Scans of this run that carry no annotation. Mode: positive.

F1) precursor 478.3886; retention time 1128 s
"297.215","19"; "347.264","21"; "348.350","10"; "349.194","32"; "391.285","22"; "403.296","10"; "404.341","13"; "418.049","40"; "419.190","27"; "433.290","11"
"435.458","13"; "436.338","13"; "437.211","32"; "442.342","18"; "443.292","18"; "460.277","100"; "461.284","53"; "469.143","11"

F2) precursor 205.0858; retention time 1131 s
"104.074","11"; "105.057","4"; "121.021","3"; "147.103","4"; "149.023","100"; "161.014","9"; "163.985","84"; "177.113","4"; "186.969","7"

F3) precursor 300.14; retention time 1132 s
"123.023","9"; "127.022","6"; "151.992","11"; "167.889","12"; "209.175","5"; "210.139","4"; "218.051","4"; "240.156","15"; "251.196","3"; "254.210","5"
"259.021","7"; "260.706","4"; "265.258","7"; "266.030","3"; "272.747","12"; "282.179","21"; "283.147","100"

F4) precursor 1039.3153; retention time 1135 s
"425.351","15"; "513.432","21"; "587.530","16"; "595.175","19"; "691.399","16"; "853.803","25"; "884.042","19"; "900.772","16"; "978.839","51"; "979.898","55"
"980.799","21"; "993.432","19"; "1009.735","16"; "1013.289","22"; "1020.903","52"; "1021.697","100"; "1022.911","24"; "1026.997","31"

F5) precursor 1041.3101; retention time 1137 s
"361.293","19"; "706.404","16"; "827.570","29"; "856.191","21"; "858.728","17"; "867.918","17"; "905.046","30"; "911.438","23"; "942.442","18"; "980.444","32"
"981.684","40"; "983.388","37"; "997.297","22"; "998.607","16"; "999.274","19"; "1005.097","21"; "1023.081","100"; "1023.867","41"

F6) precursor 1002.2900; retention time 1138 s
"266.891","21"; "325.990","15"; "343.018","23"; "355.062","24"; "356.080","13"; "357.042","29"; "429.167","32"; "430.078","31"; "431.107","60"; "448.327","17"
"503.310","26"; "504.448","15"; "505.195","29"; "507.030","15"; "966.198","27"; "967.204","100"; "983.634","37"; "984.481","15"

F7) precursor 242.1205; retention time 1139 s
"127.105","7"; "169.111","4"; "181.969","100"; "183.003","7"; "184.033","8"; "185.212","5"; "196.125","8"; "199.083","7"; "200.073","7"; "200.938","3"
"215.123","5"; "223.167","4"; "224.121","28"; "225.189","12"

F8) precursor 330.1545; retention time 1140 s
"144.166","7"; "145.070","6"; "180.960","5"; "186.116","32"; "187.154","5"; "207.110","100"; "253.215","9"; "255.070","7"; "258.047","8"; "268.256","27"
"269.283","9"; "272.207","9"; "284.282","5"; "289.819","5"; "303.053","7"; "311.186","11"; "312.227","26"; "313.236","35"

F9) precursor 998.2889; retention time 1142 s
"267.048","7"; "281.007","21"; "297.156","7"; "299.097","4"; "324.896","6"; "341.040","17"; "355.089","48"; "359.081","8"; "370.971","39"; "429.017","100"
"445.125","18"; "503.038","34"; "519.024","4"; "681.512","5"; "741.312","5"; "754.770","5"; "961.613","12"; "963.137","47"

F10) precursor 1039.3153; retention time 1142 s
"268.881","14"; "571.525","19"; "574.656","19"; "676.919","16"; "705.541","19"; "835.615","40"; "840.717","20"; "879.169","28"; "935.720","29"; "954.237","88"
"954.922","18"; "967.583","22"; "976.031","44"; "979.430","26"; "981.540","21"; "986.932","17"; "1020.844","90"; "1021.697","100"

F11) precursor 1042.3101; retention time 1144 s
"358.279","24"; "480.345","28"; "545.366","8"; "594.482","30"; "811.904","19"; "826.365","12"; "893.244","18"; "958.305","11"; "973.712","29"; "979.864","22"
"981.674","15"; "985.947","19"; "1006.491","30"; "1008.277","10"; "1013.964","24"; "1024.179","64"; "1024.962","100"; "1027.056","10"

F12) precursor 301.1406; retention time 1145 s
"177.173","5"; "187.118","5"; "198.964","9"; "211.996","3"; "213.124","5"; "227.217","5"; "240.240","100"; "241.088","6"; "245.094","9"; "255.268","4"
"259.016","8"; "265.055","13"; "267.025","3"; "283.176","24"; "284.212","5"

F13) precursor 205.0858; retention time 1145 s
"98.885","4"; "104.071","7"; "119.979","8"; "163.969","52"; "182.060","7"; "182.965","10"; "187.076","5"; "205.086","100"

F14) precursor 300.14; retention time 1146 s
"98.079","17"; "136.912","6"; "146.045","8"; "147.021","6"; "168.037","5"; "171.008","14"; "176.137","16"; "194.240","11"; "211.208","6"; "216.950","15"
"221.912","15"; "240.096","17"; "241.048","16"; "254.240","35"; "259.037","23"; "271.068","6"; "272.272","10"; "283.272","100"

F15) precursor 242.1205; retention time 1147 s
"106.050","4"; "142.024","4"; "153.186","4"; "157.129","3"; "181.947","100"; "183.087","16"; "184.059","4"; "195.077","6"; "199.133","4"; "200.153","9"
"201.196","4"; "206.112","3"; "213.240","5"; "214.186","4"; "223.218","6"; "224.155","29"; "225.214","13"

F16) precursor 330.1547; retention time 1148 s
"137.017","6"; "145.092","11"; "165.050","6"; "169.013","6"; "182.981","7"; "185.990","40"; "207.038","100"; "255.152","6"; "256.025","7"; "257.968","7"
"268.231","24"; "270.175","7"; "272.155","20"; "295.018","8"; "302.910","6"; "311.221","17"; "312.240","30"; "313.106","33"

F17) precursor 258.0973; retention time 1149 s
"81.096","5"; "123.100","5"; "137.932","8"; "177.115","6"; "186.056","6"; "198.033","6"; "199.114","44"; "210.105","6"; "212.216","6"; "215.227","8"
"216.204","5"; "217.099","12"; "229.073","10"; "231.257","7"; "239.292","11"; "240.283","48"; "241.208","100"; "248.138","12"

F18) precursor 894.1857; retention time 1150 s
"91.029","12"; "149.045","78"; "181.218","12"; "187.078","12"; "213.152","13"; "221.084","28"; "234.166","15"; "349.129","14"; "394.469","14"; "460.953","31"
"475.016","14"; "534.968","48"; "561.372","14"; "594.936","50"; "668.955","100"; "731.684","13"; "732.796","15"; "827.556","14"

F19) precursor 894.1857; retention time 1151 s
"668.886","4"; "682.959","4"; "756.942","15"; "770.928","6"; "844.928","36"; "858.968","100"; "860.941","11"; "875.561","5"; "876.950","31"

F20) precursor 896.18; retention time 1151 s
"758.992","18"; "764.522","3"; "773.053","6"; "836.872","3"; "847.044","31"; "861.011","100"; "861.718","5"; "862.997","11"; "877.710","10"; "878.959","31"

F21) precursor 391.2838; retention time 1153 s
"113.072","27"; "114.137","11"; "148.959","100"; "149.998","46"; "166.996","25"; "168.028","14"; "261.247","7"; "262.238","4"; "279.203","41"; "280.257","61"
"332.143","13"; "351.153","8"; "374.283","13"; "375.233","10"

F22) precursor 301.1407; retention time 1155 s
"85.080","23"; "113.152","23"; "125.082","12"; "149.169","11"; "163.030","13"; "167.186","75"; "171.216","29"; "173.187","80"; "227.189","100"; "231.103","19"
"241.255","56"; "245.171","59"; "255.290","98"; "259.241","60"; "266.287","21"; "283.179","79"; "284.346","24"; "287.268","19"

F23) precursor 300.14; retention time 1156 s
"92.950","8"; "137.052","6"; "188.181","6"; "197.119","9"; "224.129","6"; "226.213","11"; "240.892","7"; "243.284","9"; "258.174","18"; "259.034","4"
"276.963","3"; "282.075","37"; "283.285","100"; "300.137","8"

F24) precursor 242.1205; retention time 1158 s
"98.091","4"; "128.008","5"; "169.049","8"; "181.964","100"; "182.974","11"; "184.007","4"; "189.108","3"; "196.088","6"; "197.078","3"; "199.096","3"
"200.158","9"; "201.098","5"; "202.012","5"; "206.145","4"; "213.133","4"; "223.168","9"; "224.178","33"; "224.988","11"

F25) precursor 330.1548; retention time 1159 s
"73.103","6"; "123.044","5"; "137.052","7"; "145.029","10"; "186.052","29"; "207.128","100"; "255.136","5"; "256.173","6"; "258.138","6"; "268.305","30"
"269.212","9"; "272.114","10"; "295.187","6"; "296.003","5"; "302.708","6"; "312.146","19"; "313.204","29"; "320.340","5"

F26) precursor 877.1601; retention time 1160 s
"339.892","7"; "635.075","6"; "694.965","6"; "740.422","7"; "771.212","18"; "775.330","6"; "787.351","7"; "803.756","7"; "809.267","6"; "814.699","7"
"816.468","28"; "817.848","9"; "830.874","7"; "840.890","10"; "850.284","10"; "858.687","33"; "859.570","100"; "860.574","33"

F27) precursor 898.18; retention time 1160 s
"91.083","87"; "94.910","70"; "120.061","75"; "324.165","74"; "440.480","90"; "469.969","100"; "577.473","80"; "635.760","76"; "839.292","95"

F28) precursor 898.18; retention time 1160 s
"772.993","12"; "773.966","27"; "774.992","50"; "789.165","23"; "790.709","57"; "837.229","17"; "838.515","14"; "839.240","29"; "840.387","22"; "849.112","17"
"852.544","20"; "861.559","12"; "862.423","9"; "863.097","21"; "879.459","58"; "880.273","51"; "880.999","100"; "881.687","21"

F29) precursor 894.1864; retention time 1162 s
"371.199","4"; "591.773","4"; "683.119","3"; "709.209","3"; "758.328","6"; "770.978","79"; "786.592","14"; "787.192","43"; "787.933","6"; "809.630","4"
"826.189","4"; "834.470","5"; "844.989","11"; "859.102","14"; "861.025","9"; "875.686","25"; "876.924","100"; "877.715","9"

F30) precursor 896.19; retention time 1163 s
"413.129","7"; "759.065","8"; "772.828","83"; "773.580","7"; "787.172","8"; "789.030","35"; "793.576","7"; "835.666","7"; "837.632","7"; "838.465","9"
"847.023","18"; "860.175","14"; "860.895","9"; "861.949","7"; "863.377","11"; "877.659","35"; "878.797","100"; "879.604","11"

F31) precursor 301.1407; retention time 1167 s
"105.985","9"; "175.197","4"; "179.181","4"; "189.036","4"; "190.877","4"; "197.077","13"; "204.992","4"; "217.227","5"; "240.287","100"; "240.967","9"
"245.129","4"; "255.321","11"; "259.142","12"; "260.054","8"; "272.916","3"; "282.345","5"; "283.182","21"; "284.135","11"

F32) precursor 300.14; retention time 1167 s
"106.086","3"; "109.144","4"; "127.010","7"; "127.975","4"; "140.166","15"; "172.055","6"; "197.109","18"; "226.032","20"; "229.934","6"; "235.017","6"
"236.128","8"; "240.007","14"; "255.232","4"; "257.191","3"; "263.996","8"; "265.132","4"; "282.354","98"; "283.179","100"

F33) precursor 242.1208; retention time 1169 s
"85.114","4"; "152.034","3"; "159.058","5"; "168.974","6"; "179.097","5"; "181.975","100"; "182.834","9"; "194.010","3"; "194.884","3"; "200.145","8"
"200.901","3"; "205.185","4"; "207.082","3"; "211.197","6"; "215.124","7"; "223.282","6"; "224.181","51"; "225.154","8"

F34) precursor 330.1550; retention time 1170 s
"137.030","7"; "145.070","10"; "165.117","5"; "186.102","44"; "187.056","6"; "206.989","100"; "249.249","5"; "253.079","10"; "255.178","6"; "258.200","8"
"268.208","25"; "269.231","11"; "270.045","6"; "272.258","14"; "302.871","6"; "311.249","19"; "312.236","27"; "313.206","46"

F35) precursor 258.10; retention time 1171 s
"153.973","11"; "166.807","7"; "173.138","5"; "186.177","5"; "189.862","14"; "197.136","9"; "198.128","11"; "199.057","70"; "200.023","14"; "212.021","31"
"216.275","13"; "217.954","7"; "224.114","6"; "228.199","14"; "230.199","9"; "240.179","70"; "241.193","100"; "242.186","5"

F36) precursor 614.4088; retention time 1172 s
"227.167","5"; "284.326","5"; "415.174","30"; "529.330","5"; "551.151","5"; "572.313","6"; "579.333","24"; "584.361","13"; "585.452","9"; "595.327","7"
"596.341","44"; "597.354","100"; "605.814","5"

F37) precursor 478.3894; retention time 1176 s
"241.118","12"; "297.194","11"; "347.265","15"; "349.012","28"; "391.256","11"; "403.215","8"; "404.208","8"; "405.244","9"; "418.148","39"; "419.101","39"
"420.227","17"; "421.261","9"; "435.985","10"; "437.047","24"; "438.050","11"; "443.317","9"; "460.196","100"; "461.118","60"

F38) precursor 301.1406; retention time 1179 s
"113.121","5"; "123.024","8"; "147.069","14"; "154.890","5"; "179.082","7"; "183.102","5"; "189.141","6"; "201.146","20"; "211.160","14"; "228.002","7"
"229.203","6"; "240.215","100"; "241.208","7"; "245.105","11"; "257.190","7"; "265.177","4"; "272.308","20"; "282.858","5"

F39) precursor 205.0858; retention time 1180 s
"104.113","16"; "105.128","13"; "145.074","4"; "147.096","3"; "149.039","100"; "163.957","90"; "187.221","11"

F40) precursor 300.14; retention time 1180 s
"95.053","8"; "121.123","4"; "134.931","5"; "142.000","19"; "150.089","7"; "165.919","8"; "175.028","10"; "195.182","5"; "195.913","8"; "222.030","10"
"224.046","10"; "237.261","6"; "255.222","14"; "257.105","8"; "259.008","15"; "272.341","8"; "282.253","97"; "283.196","100"

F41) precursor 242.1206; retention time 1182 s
"98.024","3"; "109.070","3"; "152.171","4"; "164.116","10"; "168.978","4"; "181.923","100"; "185.164","5"; "198.194","5"; "200.186","12"; "200.986","5"
"224.165","31"

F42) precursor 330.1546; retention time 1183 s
"123.000","7"; "136.848","5"; "145.066","8"; "164.979","6"; "181.103","11"; "185.990","56"; "197.134","5"; "207.019","100"; "255.065","9"; "256.083","7"
"258.067","5"; "268.163","40"; "270.033","9"; "272.162","12"; "295.138","5"; "311.289","16"; "312.126","32"; "313.101","56"

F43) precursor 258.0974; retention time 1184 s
"111.141","6"; "112.037","6"; "127.974","6"; "141.171","7"; "145.038","5"; "164.901","4"; "174.157","9"; "181.196","5"; "190.013","17"; "198.789","70"
"210.179","9"; "212.014","7"; "214.203","8"; "215.246","11"; "217.826","5"; "235.169","4"; "240.292","75"; "241.212","100"

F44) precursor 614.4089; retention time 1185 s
"227.139","6"; "415.189","32"; "482.369","5"; "554.151","6"; "556.385","8"; "572.065","7"; "573.095","5"; "578.382","4"; "579.425","25"; "584.433","9"
"585.398","5"; "595.746","11"; "596.447","44"; "597.370","100"

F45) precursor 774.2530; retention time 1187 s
"149.045","8"; "221.085","3"; "223.064","15"; "225.043","11"; "266.999","16"; "281.051","29"; "285.010","35"; "299.062","24"; "341.018","33"; "355.070","100"
"359.029","24"; "371.102","5"; "429.088","7"

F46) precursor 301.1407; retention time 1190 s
"111.128","11"; "122.917","93"; "156.860","11"; "187.220","17"; "189.155","20"; "223.258","18"; "235.214","10"; "237.258","69"; "241.013","13"; "245.084","16"
"250.758","19"; "255.210","57"; "257.143","12"; "259.249","25"; "265.107","26"; "270.230","12"; "283.233","100"; "284.204","18"

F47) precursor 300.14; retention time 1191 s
"90.950","10"; "93.116","5"; "106.076","11"; "114.039","11"; "136.003","4"; "143.918","5"; "166.173","17"; "168.088","7"; "205.161","7"; "209.085","10"
"240.291","18"; "243.035","20"; "252.169","6"; "259.180","4"; "264.173","6"; "281.327","8"; "282.339","59"; "283.257","100"

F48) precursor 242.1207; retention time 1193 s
"106.089","6"; "142.085","6"; "178.186","5"; "179.223","10"; "181.983","100"; "183.115","8"; "184.122","5"; "195.190","5"; "197.075","8"; "198.124","4"
"200.152","13"; "200.979","5"; "206.161","6"; "209.231","5"; "212.128","8"; "214.012","6"; "224.179","40"; "225.127","23"

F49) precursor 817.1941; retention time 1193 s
"117.855","13"; "123.042","14"; "133.087","23"; "192.221","13"; "229.219","15"; "232.097","13"; "257.071","14"; "286.211","14"; "396.483","13"; "432.148","13"
"532.671","12"; "559.611","14"; "648.424","20"; "670.001","14"; "739.517","17"; "749.372","15"; "798.578","100"; "799.572","38"

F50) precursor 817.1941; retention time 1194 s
"341.232","9"; "385.172","12"; "401.118","8"; "623.121","17"; "696.995","9"; "703.630","8"; "711.074","52"; "727.021","15"; "732.298","9"; "743.587","8"
"756.658","9"; "757.704","20"; "758.814","10"; "781.290","15"; "785.157","10"; "798.646","90"; "799.603","100"; "800.649","18"

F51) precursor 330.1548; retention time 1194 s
"145.105","12"; "186.058","21"; "258.098","2"; "330.156","100"

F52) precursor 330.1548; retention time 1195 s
"122.140","5"; "145.179","7"; "165.025","6"; "186.016","44"; "197.010","6"; "207.032","100"; "255.186","6"; "256.112","8"; "258.057","6"; "267.207","5"
"268.274","34"; "270.187","11"; "272.145","13"; "295.135","6"; "302.773","5"; "311.227","16"; "312.326","20"; "313.197","20"

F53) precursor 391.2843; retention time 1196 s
"113.020","28"; "114.134","8"; "148.979","100"; "149.990","51"; "167.011","25"; "167.981","12"; "260.196","5"; "262.227","5"; "278.072","3"; "279.199","35"
"280.161","66"; "332.043","11"; "334.371","3"; "351.274","8"; "374.291","12"; "375.231","6"

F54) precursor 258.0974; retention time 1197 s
"111.119","7"; "147.072","13"; "174.142","27"; "179.101","11"; "186.044","9"; "190.007","27"; "197.028","17"; "198.202","22"; "199.116","85"; "199.988","12"
"216.079","6"; "217.050","20"; "218.052","9"; "223.186","19"; "226.071","7"; "230.018","5"; "240.101","95"; "241.142","100"

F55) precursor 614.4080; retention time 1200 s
"227.213","4"; "415.298","32"; "551.249","5"; "554.342","5"; "556.315","5"; "557.448","4"; "572.509","5"; "578.243","5"; "579.279","18"; "584.421","14"
"596.313","42"; "597.366","100"

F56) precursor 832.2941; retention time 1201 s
"281.031","47"; "299.326","11"; "355.026","57"; "429.042","46"; "463.230","12"; "502.965","100"; "535.900","11"; "647.414","12"; "741.150","42"; "743.809","48"
"744.842","16"; "769.543","21"; "771.752","27"; "772.463","29"; "773.583","11"; "813.672","29"; "814.553","24"; "815.507","56"

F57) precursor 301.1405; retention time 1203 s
"81.099","5"; "88.117","8"; "147.055","13"; "153.022","5"; "171.224","5"; "213.046","11"; "214.108","5"; "233.150","7"; "240.221","100"; "241.024","25"
"243.196","5"; "255.122","17"; "257.928","6"; "260.016","6"; "265.091","10"; "269.099","5"; "274.084","6"; "283.256","10"

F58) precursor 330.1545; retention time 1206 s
"123.018","5"; "137.120","9"; "145.149","10"; "186.217","31"; "187.130","7"; "201.107","5"; "206.076","6"; "207.207","100"; "255.128","10"; "256.262","5"
"258.188","8"; "270.278","11"; "271.289","7"; "272.300","7"; "295.337","7"; "311.315","10"; "312.128","23"; "313.191","27"

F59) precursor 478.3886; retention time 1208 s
"241.156","21"; "297.233","22"; "347.102","36"; "349.188","26"; "390.300","16"; "391.242","21"; "405.223","29"; "418.082","82"; "418.960","38"; "420.281","29"
"435.983","27"; "437.044","39"; "438.192","25"; "442.120","16"; "443.131","17"; "460.142","100"; "461.230","48"; "469.169","19"

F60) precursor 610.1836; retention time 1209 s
"147.066","3"; "149.045","15"; "221.085","30"; "239.095","10"; "266.999","9"; "281.052","19"; "285.010","21"; "299.062","15"; "344.977","4"; "355.070","100"
"400.985","15"; "415.037","11"; "418.996","5"

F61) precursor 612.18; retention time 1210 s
"149.045","24"; "221.085","36"; "222.085","11"; "223.081","14"; "239.095","11"; "266.999","9"; "281.052","19"; "283.049","13"; "285.010","20"; "286.010","9"
"287.007","14"; "299.062","14"; "301.059","10"; "355.071","66"; "356.071","46"; "357.068","100"; "402.983","19"; "417.035","15"

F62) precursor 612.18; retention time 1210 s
"221.148","5"; "280.995","6"; "283.005","4"; "355.044","81"; "356.038","68"; "357.014","100"; "371.037","3"; "373.023","4"; "579.039","7"

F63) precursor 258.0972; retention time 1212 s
"111.105","12"; "133.167","5"; "153.105","5"; "167.817","8"; "174.083","5"; "184.130","6"; "189.978","11"; "191.244","7"; "197.016","13"; "197.987","5"
"198.945","44"; "212.036","5"; "216.266","5"; "223.173","15"; "226.162","7"; "235.148","11"; "240.214","82"; "241.226","100"

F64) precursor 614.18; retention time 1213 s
"149.045","19"; "151.042","11"; "221.084","24"; "222.085","14"; "223.081","23"; "268.996","9"; "283.048","18"; "285.010","9"; "287.007","22"; "301.059","15"
"355.070","20"; "356.071","31"; "357.068","100"; "358.068","50"; "359.066","61"; "402.981","11"; "404.980","14"; "419.032","10"

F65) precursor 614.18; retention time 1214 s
"223.085","4"; "282.103","3"; "283.098","4"; "355.078","18"; "356.103","24"; "357.068","100"; "358.072","52"; "359.076","68"; "373.143","4"; "375.195","3"
"581.101","9"; "597.339","10"

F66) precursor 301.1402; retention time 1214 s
"151.104","21"; "165.166","27"; "188.995","23"; "193.024","20"; "210.866","16"; "213.173","32"; "214.146","17"; "225.180","16"; "227.190","14"; "241.131","30"
"245.056","100"; "250.183","29"; "254.731","16"; "257.818","22"; "258.937","19"; "269.079","41"; "283.234","59"; "284.126","21"

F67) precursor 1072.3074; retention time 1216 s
"267.090","10"; "269.009","5"; "281.066","19"; "285.174","9"; "299.212","7"; "325.045","7"; "341.024","19"; "355.074","71"; "371.172","14"; "429.078","42"
"445.107","15"; "503.070","52"; "519.152","5"; "576.017","5"; "577.246","7"; "1020.965","6"; "1035.893","13"; "1037.159","100"

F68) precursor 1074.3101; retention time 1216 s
"281.054","28"; "299.050","14"; "341.137","15"; "355.065","69"; "355.972","32"; "371.218","20"; "373.140","14"; "429.130","40"; "430.145","18"; "431.101","38"
"445.157","19"; "503.153","33"; "504.154","26"; "505.200","22"; "800.992","16"; "1037.744","22"; "1038.572","52"; "1039.325","100"

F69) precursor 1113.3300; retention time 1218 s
"358.267","58"; "667.072","43"; "724.326","32"; "773.774","40"; "891.154","30"; "925.499","33"; "968.875","55"; "973.192","39"; "981.851","55"; "992.138","32"
"997.860","45"; "1024.807","59"; "1053.040","61"; "1075.938","100"; "1077.318","41"; "1078.083","83"; "1094.913","58"; "1095.709","30"

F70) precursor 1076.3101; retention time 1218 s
"266.942","21"; "269.111","21"; "342.099","13"; "343.027","10"; "355.142","27"; "356.167","36"; "357.120","29"; "373.242","12"; "429.150","15"; "430.129","12"
"431.219","13"; "432.128","12"; "505.135","25"; "506.190","11"; "855.350","15"; "1017.189","10"; "1039.575","23"; "1041.022","100"

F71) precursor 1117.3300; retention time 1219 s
"563.129","15"; "699.628","21"; "756.809","23"; "775.685","11"; "805.578","11"; "857.297","56"; "866.358","16"; "915.611","13"; "979.360","28"; "986.871","11"
"1028.949","33"; "1057.388","10"; "1059.197","63"; "1060.248","22"; "1070.053","23"; "1075.893","28"; "1090.396","19"; "1099.162","100"

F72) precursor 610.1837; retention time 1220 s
"147.066","4"; "149.045","15"; "221.085","31"; "239.095","10"; "266.999","10"; "281.051","18"; "285.010","21"; "299.062","15"; "344.977","4"; "355.070","100"
"400.985","16"; "415.037","11"; "418.995","4"

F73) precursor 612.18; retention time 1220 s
"149.045","21"; "221.084","37"; "222.085","9"; "223.081","15"; "239.095","11"; "266.998","9"; "281.051","18"; "283.048","13"; "285.010","19"; "286.010","7"
"287.007","16"; "299.063","12"; "301.060","10"; "355.070","64"; "356.071","39"; "357.068","100"; "402.983","21"; "417.034","13"

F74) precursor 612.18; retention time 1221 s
"281.047","7"; "283.126","3"; "355.048","57"; "356.066","37"; "357.036","100"; "373.147","5"; "579.133","6"

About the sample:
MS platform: LTQ Velos ETD
Method: LC-MS/MS lipidomics positive mode
Run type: blank
Study: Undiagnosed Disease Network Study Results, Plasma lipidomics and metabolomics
